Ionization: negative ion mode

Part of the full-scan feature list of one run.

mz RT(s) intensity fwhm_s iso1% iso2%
118.928 518 6.1e0 4 - -
223.034 518 5.1e0 6 - -
123.899 519 8.2e0 7 - -
112.984 519 7.1e0 2 - -
1079.344 519 2.0e0 5 - -
102.948 519 2.8e1 10 - -
160.843 519 1.7e1 10 - -
134.989 519 1.2e1 17 - -
153.877 519 6.1e0 4 - -
162.840 520 1.2e1 5 - -
129.875 520 6.2e0 3 - -
174.827 520 5.9e0 3 - -
127.870 521 2.1e1 4 - -
172.823 521 4.1e0 2 - -
117.929 521 2.3e1 20 - -
146.941 521 1.8e1 8 - -
172.865 522 1.4e1 4 - -
159.869 522 7.4e0 4 - -
113.918 522 2.0e0 4 - -
122.894 522 5.1e0 5 - -
109.936 523 3.0e0 3 - -
103.921 523 1.4e1 13 - -
187.982 523 6.1e0 5 - -
100.933 524 2.2e1 3 - -
145.932 524 1.4e1 5 - -
125.931 524 1.4e1 3 - -
159.902 524 2.0e0 4 - -
171.864 525 3.0e0 5 - -
164.898 525 3.0e0 4 - -
174.873 525 9.9e0 3 - -
576.115 525 4.1e0 5 - -
104.926 525 4.1e0 4 - -
496.762 525 2.0e0 4 - -
153.880 526 8.7e0 6 - -
333.782 526 4.2e0 4 - -
275.840 526 4.1e0 3 - -
949.418 526 3.0e0 8 - -
162.840 526 1.2e1 4 - -
163.845 526 7.1e0 5 - -
206.972 527 1.7e1 9 - -
183.013 527 1.3e1 18 - -
141.869 527 7.2e0 6 - -
125.872 527 3.1e1 8 - -
178.980 527 1.0e1 4 - -
118.984 527 7.1e0 4 - -
178.843 527 4.1e0 3 - -
134.892 528 2.1e1 8 - -
170.831 528 1.1e1 4 - -
666.607 528 2.0e0 5 - -
124.890 528 3.0e0 4 - -
195.811 529 7.5e0 3 - -
159.861 529 6.1e0 3 - -
160.846 529 1.8e1 5 - -
122.894 530 6.1e0 3 - -
469.778 530 4.6e0 4 - -
103.922 530 1.5e1 7 - -
207.839 530 9.7e0 4 - -
118.989 530 7.1e0 3 - -
300.864 530 3.0e0 3 - -
217.862 532 8.1e0 5 - -
101.946 532 5.1e0 5 - -
171.871 532 5.1e0 3 - -
100.933 533 2.8e1 7 - -
114.934 533 1.3e1 6 - -
141.866 533 9.1e0 3 - -
117.927 533 2.5e1 7 - -
187.854 533 8.6e0 4 - -
118.928 533 7.4e0 3 - -
387.727 533 2.0e0 3 - -
101.940 534 9.8e0 7 - -
124.886 534 5.1e0 5 - -
559.317 534 2.0e0 4 - -
162.897 534 4.1e0 3 - -
197.814 535 1.2e1 3 - -
144.920 535 1.1e1 6 - -
207.835 535 8.1e0 6 - -
368.963 535 7.1e0 3 - -
125.931 536 1.1e1 2 - -
127.869 536 1.6e1 4 - -
129.869 536 5.1e0 8 - -
170.827 537 1.2e1 4 - -
199.847 537 7.1e0 4 - -
187.976 537 6.1e0 11 - -
118.011 537 4.1e0 6 - -
153.868 537 4.8e0 3 - -
162.981 538 1.6e1 7 - -
520.054 538 1.6e1 5 - -
145.928 538 1.5e1 7 - -
368.983 538 9.1e0 5 - -
676.011 539 9.8e0 5 - -
501.126 539 9.1e0 5 - -
648.007 539 7.1e0 3 - -
485.095 539 4.1e0 2 - -
102.949 540 2.8e1 17 - -
127.872 540 2.1e1 7 - -
173.868 540 1.3e1 11 - -
160.840 540 1.2e1 7 - -
216.868 540 7.1e0 3 - -
528.093 540 1.3e1 6 - -
117.932 541 1.7e1 5 - -
118.993 541 9.1e0 8 - -
172.826 541 7.1e0 5 - -
187.848 541 7.1e0 5 - -
580.067 541 4.1e0 7 - -
100.930 541 2.6e1 10 - -
178.978 541 6.8e0 3 - -
206.971 542 1.8e1 3 - -
125.928 542 1.6e1 8 - -
159.866 542 5.1e0 6 - -
197.863 543 3.0e0 5 - -
218.872 543 1.1e1 5 - -
161.870 544 1.1e1 4 - -
101.934 544 1.0e1 7 - -
172.866 544 1.0e1 3 - -
172.832 544 8.8e0 2 - -
170.833 544 8.1e0 2 - -
178.975 545 1.3e1 5 - -
168.835 545 1.2e1 4 - -
135.904 545 6.1e0 4 - -
134.986 545 1.1e1 9 - -
221.152 546 2.9e1 7 - -
125.875 546 2.8e1 7 - -
103.918 546 1.2e1 3 - -
164.844 546 4.1e0 5 - -
117.928 546 2.6e1 12 - -
146.940 546 1.8e1 6 - -
136.895 546 9.1e0 3 - -
678.021 546 9.1e0 4 - -
188.859 546 7.1e0 5 - -
195.814 546 7.1e0 7 - -
206.972 548 2.0e1 5 - -
145.932 548 1.1e1 12 - -
187.863 548 6.1e0 4 - -
368.978 548 1.6e1 6 - -
262.862 548 1.1e1 5 - -
217.857 548 6.9e0 4 - -
153.866 549 8.1e0 4 - -
127.874 550 2.3e1 6 - -
134.893 550 2.2e1 5 - -
174.877 550 1.4e1 5 - -
199.849 550 1.0e1 3 - -
270.856 550 4.1e0 5 - -
163.909 550 4.1e0 5 - -
160.847 550 1.3e1 4 - -
262.854 550 6.1e0 5 - -
125.872 551 2.7e1 10 - -
163.851 551 7.1e0 4 - -
528.087 551 7.1e0 4 - -
157.859 551 9.1e0 5 - -
114.935 552 9.1e0 4 - -
146.883 552 4.1e0 5 - -
102.949 552 2.5e1 6 - -
172.830 552 7.1e0 6 - -
170.833 553 1.2e1 5 - -
137.010 553 3.7e1 2 - -
134.890 553 2.2e1 4 - -
146.935 553 1.1e1 4 - -
125.927 554 1.7e1 5 - -
510.022 554 9.1e0 5 - -
112.983 554 5.3e0 4 - -
221.157 554 1.0e1 3 - -
141.867 554 8.1e0 9 - -
125.875 555 3.8e1 8 - -
117.927 555 2.3e1 6 - -
114.932 555 1.1e1 3 - -
100.932 556 2.5e1 10 - -
206.973 556 1.9e1 28 - -
160.840 556 1.3e1 3 - -
189.867 556 6.1e0 3 - -
517.139 556 3.0e0 6 - -
134.893 556 2.2e1 3 - -
531.084 556 1.9e1 3 - -
169.897 556 9.1e0 5 - -
207.836 556 6.1e0 6 - -
137.008 557 3.7e1 5 - -
178.977 557 1.2e1 3 - -
236.105 557 2.5e1 6 - -
126.889 557 3.0e0 4 - -
118.937 559 5.1e0 5 - -
150.915 559 5.1e0 3 - -
165.906 559 3.0e0 5 - -
134.897 560 2.1e1 5 - -
144.921 560 1.5e1 7 - -
160.841 560 1.4e1 3 - -
135.902 560 1.2e1 3 - -
118.989 560 8.7e0 5 - -
145.926 560 1.4e1 3 - -
141.873 560 9.8e0 3 - -
157.867 560 6.1e0 8 - -
125.871 561 2.3e1 7 - -
162.985 561 1.7e1 3 - -
114.935 561 1.3e1 8 - -
112.983 561 1.0e1 8 - -
510.033 561 6.1e0 5 - -
647.003 561 6.5e0 4 - -
129.870 561 5.1e0 6 - -
144.924 562 1.8e1 4 - -
173.875 562 1.5e1 4 - -
101.938 562 1.3e1 2 - -
511.098 562 6.1e0 4 - -
